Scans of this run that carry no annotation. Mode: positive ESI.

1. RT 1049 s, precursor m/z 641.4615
strong (>30%): 179.106 257.226 285.220 303.231
medium (5-30%): 109.101 111.117 123.117 137.131 149.060 165.090 191.106 193.122 201.165 205.123 207.135 219.137 229.158 233.153 247.166 258.229 286.223 304.236

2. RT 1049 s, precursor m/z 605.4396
strong (>30%): 179.106 193.122 257.227 285.221 303.232
medium (5-30%): 109.102 133.100 137.131 149.057 191.104 194.121 201.167 207.135 219.137 229.158 233.157 247.169 258.225 286.220 304.232 559.456 569.426

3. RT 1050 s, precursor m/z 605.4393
strong (>30%): 179.105 193.121 201.162 257.226 285.219 303.230
medium (5-30%): 109.101 123.113 133.098 137.130 145.097 149.063 165.090 191.106 207.145 219.139 233.153 247.168 258.232 267.211 286.221 304.229

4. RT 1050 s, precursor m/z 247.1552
strong (>30%): 107.085 145.100 159.113 201.164
medium (5-30%): 79.051 81.072 91.059 93.068 95.086 105.069 109.100 119.085 121.100 131.087 133.100 149.092 173.135 177.088 191.104 202.169 211.151 229.158

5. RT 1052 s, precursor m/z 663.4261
strong (>30%): 325.211 343.226
medium (5-30%): 303.236 326.223 344.230 407.257

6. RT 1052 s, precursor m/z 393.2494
strong (>30%): 81.069 93.069 95.085 107.085 109.102 121.101 123.116 133.099 135.117 147.118 149.132 175.147 215.177 376.258
medium (5-30%): 69.068 119.086 137.129 161.131 163.148 173.131 187.151 271.241

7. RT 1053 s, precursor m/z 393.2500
strong (>30%): 81.070 93.070 95.084 105.068 107.086 109.100 119.085 121.101 123.116 133.100 135.116 147.116 149.132 161.131 163.148 376.259
medium (5-30%): 67.055 83.087 159.115 201.163 215.179 271.234

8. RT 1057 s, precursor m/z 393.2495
strong (>30%): 81.069 93.069 95.085 105.069 107.085 109.101 119.085 121.101 123.116 133.101 135.116 147.117 149.132 161.132 163.146 175.146
medium (5-30%): 79.052 83.085 137.130 173.131 215.180 271.240

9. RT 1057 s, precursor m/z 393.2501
strong (>30%): 81.069 93.070 95.085 105.070 107.085 109.101 121.101 123.117 133.102 135.117 147.117 149.134 161.130
medium (5-30%): 69.071 79.053 83.084 119.084 145.100 159.116 163.148 175.148 376.261

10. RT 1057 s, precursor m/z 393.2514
strong (>30%): 81.069 93.069 95.085 107.085 109.101 121.101 123.116 133.101 135.116 147.116 149.132
medium (5-30%): 67.054 83.085 105.072 119.085 159.119 161.130 163.148 175.147 187.145 215.178 376.257

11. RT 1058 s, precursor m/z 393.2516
strong (>30%): 81.070 93.069 95.086 105.069 107.084 109.101 119.089 121.102 123.117 133.102 135.115 147.117 149.132 161.132 163.148 215.180 376.262
medium (5-30%): 69.069 145.099 159.116 173.132 187.150

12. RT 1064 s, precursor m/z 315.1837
strong (>30%): 109.100
medium (5-30%): 67.055 81.068 110.103 189.094 207.099
weak (<5%): 65.996 83.087 85.105 147.084 159.113 161.093 175.068 191.104 203.252 213.103 273.155

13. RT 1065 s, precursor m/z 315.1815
strong (>30%): 109.101
medium (5-30%): 67.053 81.069 110.106 161.095 189.089 207.103 208.102 231.101
weak (<5%): 69.069 107.087 173.108 175.128 199.118

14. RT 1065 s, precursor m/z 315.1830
strong (>30%): 109.101
medium (5-30%): 67.055 189.089 207.101 231.096
weak (<5%): 81.072 107.082 110.105 148.079 157.098 159.124 179.060

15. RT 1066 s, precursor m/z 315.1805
strong (>30%): 109.101
medium (5-30%): 67.055 68.058 69.072 81.070 110.110 161.092 185.093 189.089 207.105 231.095
weak (<5%): 105.095 213.071

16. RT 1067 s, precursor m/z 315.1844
strong (>30%): 109.101
medium (5-30%): 67.055 91.063 110.101 189.093 207.097 288.188 315.189
weak (<5%): 208.132 267.704

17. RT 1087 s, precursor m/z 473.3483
strong (>30%): 207.170 427.354 428.359
medium (5-30%): 95.084 133.086 133.120 137.138 175.144 189.163 201.161 203.175 207.229 215.174 221.162 247.167 248.170 249.182 301.217 315.242 429.367 437.339 438.346

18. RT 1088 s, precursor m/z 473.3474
strong (>30%): 427.353
medium (5-30%): 109.098 133.102 149.128 173.148 175.147 177.175 178.169 187.161 189.161 190.175 201.165 203.180 205.158 207.172 208.181 215.180 247.170 301.215 428.368 437.344 473.353

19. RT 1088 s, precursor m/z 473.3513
strong (>30%): 207.173 427.352 428.357
medium (5-30%): 95.082 135.114 150.175 171.104 175.145 187.153 189.166 191.175 201.163 203.184 205.155 221.183 247.170 391.341 409.330 427.454 429.362 437.345 473.353

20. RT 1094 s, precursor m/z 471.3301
strong (>30%): 235.168
medium (5-30%): 95.095 123.112 175.147 189.166 191.180 191.234 203.193 217.159 217.199 221.204 236.177 297.290 365.167 407.328 425.337 427.361 435.310
weak (<5%): 237.183 311.285 332.232 453.318

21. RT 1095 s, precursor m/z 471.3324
strong (>30%): 235.168
medium (5-30%): 175.144 189.160 191.179 203.176 217.153 236.173 425.340 426.348
weak (<5%): 81.069 119.086 123.120 131.054 137.102 161.127 173.125 207.173 215.177 427.361 435.313 453.328 471.333

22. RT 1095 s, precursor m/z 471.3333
strong (>30%): 235.169
medium (5-30%): 189.163 191.180 217.160 236.170 425.338 426.338
weak (<5%): 121.099 135.115 147.115 163.144 173.137 190.166 203.175 203.205 205.154 207.174 218.188 263.163 407.327 427.359 453.339

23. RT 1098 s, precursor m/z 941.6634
strong (>30%): 453.330 471.344 472.348
medium (5-30%): 177.162 207.194 218.169 223.252 235.170 236.175 249.154 249.184 407.324 425.352 435.322 436.337 454.335 455.357 473.347 941.668

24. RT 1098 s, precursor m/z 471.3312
strong (>30%): 235.168
medium (5-30%): 191.177 217.156 236.172 425.340
weak (<5%): 95.085 107.083 109.100 133.102 135.117 175.150 189.164 192.180 203.179 209.189 237.180 407.334 435.324 453.334

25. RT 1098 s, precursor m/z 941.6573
strong (>30%): 235.169 453.333 471.348 472.343
medium (5-30%): 177.162 189.156 207.173 217.154 219.202 223.162 249.184 263.154 407.337 425.353 435.321 436.325 436.375 437.310 454.338 455.346 472.425 806.764

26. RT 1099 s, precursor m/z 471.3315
strong (>30%): 235.168
medium (5-30%): 189.165 191.177 217.156 236.171 425.342
weak (<5%): 95.085 109.101 119.084 149.132 175.148 187.144 192.185 203.177 207.171 233.181 407.329 426.340 435.324 453.333 471.336

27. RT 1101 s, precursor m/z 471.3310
strong (>30%): 235.169
medium (5-30%): 189.163 191.180 236.169 425.340
weak (<5%): 95.085 109.100 119.087 121.102 135.117 147.118 173.129 175.142 192.186 203.189 209.191 217.158 218.161 237.177 407.326 435.330 453.332

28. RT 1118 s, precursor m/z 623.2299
strong (>30%): 605.245 606.234
medium (5-30%): 257.227 303.221 545.225 562.211 605.423 607.243

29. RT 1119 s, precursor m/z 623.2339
strong (>30%): 605.241 606.258
medium (5-30%): 263.126 501.193 504.555 545.210 553.122 573.190 605.424 606.515 607.262

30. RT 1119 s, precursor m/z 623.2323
strong (>30%): 605.235 606.239
medium (5-30%): 303.226 529.250 545.211 564.224 573.208 595.246

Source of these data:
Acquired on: micrOTOF-Q II
This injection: run type: pooled QC
Study: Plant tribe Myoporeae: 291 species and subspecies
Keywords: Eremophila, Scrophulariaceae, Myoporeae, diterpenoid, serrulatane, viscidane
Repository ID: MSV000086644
